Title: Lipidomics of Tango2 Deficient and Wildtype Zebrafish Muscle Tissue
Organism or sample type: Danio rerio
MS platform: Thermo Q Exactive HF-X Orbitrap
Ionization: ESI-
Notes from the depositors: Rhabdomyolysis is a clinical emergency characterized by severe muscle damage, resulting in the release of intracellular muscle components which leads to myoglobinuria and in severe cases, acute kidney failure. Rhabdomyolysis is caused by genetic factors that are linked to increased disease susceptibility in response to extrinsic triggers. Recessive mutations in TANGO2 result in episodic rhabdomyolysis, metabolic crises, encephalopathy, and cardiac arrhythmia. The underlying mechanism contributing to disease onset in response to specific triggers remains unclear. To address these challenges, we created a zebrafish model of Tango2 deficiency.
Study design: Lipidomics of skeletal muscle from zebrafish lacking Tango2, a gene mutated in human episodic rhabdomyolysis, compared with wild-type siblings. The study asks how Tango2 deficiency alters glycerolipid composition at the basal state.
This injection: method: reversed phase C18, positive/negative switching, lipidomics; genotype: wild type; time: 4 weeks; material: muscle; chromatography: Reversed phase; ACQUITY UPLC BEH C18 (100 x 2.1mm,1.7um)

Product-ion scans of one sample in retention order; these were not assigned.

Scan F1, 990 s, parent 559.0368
strong (>30%): 559.0359
medium (5-30%): 215.1833 215.2101
weak (<5%): 310.1386 539.0269 217.0948 74.0916

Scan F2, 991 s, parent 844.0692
strong (>30%): 701.3134 301.7058 60.9481 60.9451 844.0585 115.8992 499.2460 225.0591 394.9544 102.8631

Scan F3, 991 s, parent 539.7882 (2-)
strong (>30%): 146.9378 301.7073 190.9279 236.8790 174.8780 280.8706 60.9508 102.9478 187.9420 218.8701

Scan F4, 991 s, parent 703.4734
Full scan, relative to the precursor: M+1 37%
strong (>30%): 78.9582 375.2319 239.2376 60.9418 60.9452
medium (5-30%): 701.6432 184.2264 410.4962 528.9979 306.8350

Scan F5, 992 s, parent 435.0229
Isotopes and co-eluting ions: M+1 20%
strong (>30%): 435.0233
weak (<5%): 415.0193 327.0055 347.0126 395.0059 152.9956 60.9461 367.0163 307.0006 374.9937

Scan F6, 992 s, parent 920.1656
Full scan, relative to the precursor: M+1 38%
strong (>30%): 219.0534 920.1642 71.9089 79.3592 96.7686 306.4189
medium (5-30%): 105.3471

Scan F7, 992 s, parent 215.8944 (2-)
strong (>30%): 125.8725
medium (5-30%): 157.8627 219.0459
weak (<5%): 126.8805 199.8506 61.9873 170.8699 60.5929 184.8584 193.7437

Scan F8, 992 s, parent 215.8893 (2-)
strong (>30%): 125.8725 157.8625
medium (5-30%): 218.9298 127.8697 60.5983 224.4248
weak (<5%): 156.7459 138.1740 75.8599

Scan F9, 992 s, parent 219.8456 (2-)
strong (>30%): 219.8455
medium (5-30%): 160.8415
weak (<5%): 201.8349 202.8867 184.8763 60.5961 159.8933 129.8663 201.8797 143.8990

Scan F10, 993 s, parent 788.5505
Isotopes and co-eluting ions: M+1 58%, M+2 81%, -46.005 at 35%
strong (>30%): 283.2646 219.0493 152.9953 78.9581 281.2505
medium (5-30%): 373.1664 604.4012 523.4576 170.9886 99.1161

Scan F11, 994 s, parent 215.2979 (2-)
strong (>30%): 125.8724 182.8590 194.9875
medium (5-30%): 157.8628 166.9923 219.0493 195.0062 159.0431 60.5927 219.0752

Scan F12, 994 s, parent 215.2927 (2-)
strong (>30%): 125.8725 182.8588 194.9875
medium (5-30%): 218.1056 157.8632 166.9927 128.9952 174.9996 116.9948 195.0053
